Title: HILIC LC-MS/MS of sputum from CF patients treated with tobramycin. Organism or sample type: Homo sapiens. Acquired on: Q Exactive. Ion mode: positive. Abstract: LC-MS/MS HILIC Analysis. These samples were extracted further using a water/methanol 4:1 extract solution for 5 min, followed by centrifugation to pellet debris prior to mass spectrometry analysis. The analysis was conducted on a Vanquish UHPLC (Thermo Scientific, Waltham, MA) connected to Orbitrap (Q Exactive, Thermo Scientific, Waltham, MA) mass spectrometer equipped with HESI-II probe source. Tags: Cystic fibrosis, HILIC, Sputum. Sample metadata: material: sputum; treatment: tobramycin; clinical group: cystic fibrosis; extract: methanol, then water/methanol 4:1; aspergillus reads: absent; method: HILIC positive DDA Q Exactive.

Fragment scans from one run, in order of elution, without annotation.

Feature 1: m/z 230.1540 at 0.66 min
84.0444: 2
86.0962: 2
97.0652: 2
113.0343: 3
126.0546: 3
127.0359: 2
148.0866: 3
159.0691: 3
160.0613: 2
201.9276: 2
230.1569: 100

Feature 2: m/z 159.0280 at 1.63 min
111.0294: 5
113.1157: 17
119.0354: 100
137.0456: 7
159.0279: 38

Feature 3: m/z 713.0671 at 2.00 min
88.0636: 10
90.0607: 3
177.0435: 88
179.0406: 99
181.0377: 21
230.0470: 4
232.0435: 8
283.0497: 41
285.0464: 100
286.0453: 3
287.0435: 58
289.0405: 7
336.0525: 14
338.0500: 52
340.0475: 47
342.0446: 9

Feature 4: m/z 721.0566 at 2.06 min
80.0403: 6
88.0634: 8
90.0608: 11
177.0432: 6
179.0405: 74
181.0378: 95
183.0346: 28
285.0467: 10
287.0429: 66
289.0410: 100
291.0388: 40
340.0485: 12
342.0455: 63
344.0445: 42
478.2235: 6
480.5674: 7
505.1288: 6
588.6235: 6

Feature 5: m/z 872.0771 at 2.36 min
177.0435: 61
179.0407: 59
231.8789: 17
233.8762: 14
283.0495: 39
285.0465: 61
287.0420: 28
336.0522: 38
338.0498: 100
339.0498: 24
340.0477: 48
342.0441: 8
391.0546: 36
392.0512: 32
393.0492: 31
444.0557: 19
446.0558: 18
713.0704: 16

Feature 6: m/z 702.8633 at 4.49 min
90.9766: 37
158.9642: 45
226.9516: 100
227.9544: 5
294.9375: 5
362.9264: 22
430.9123: 6

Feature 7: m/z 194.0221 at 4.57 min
84.9935: 2
89.0597: 20
125.8356: 2
151.8171: 2
194.0223: 100

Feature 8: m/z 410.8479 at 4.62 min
122.9245: 100
190.9124: 13
192.0396: 5
206.8866: 4
208.0139: 4
257.9926: 9
258.9961: 5
259.9913: 12

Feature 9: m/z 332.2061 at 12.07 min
76.1922: 14
115.4924: 16
149.0597: 94
257.1954: 21
275.1103: 100
309.6435: 18

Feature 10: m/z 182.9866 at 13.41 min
90.9477: 10
113.9636: 100
123.0812: 3
131.9740: 43
141.9586: 15
159.9691: 23
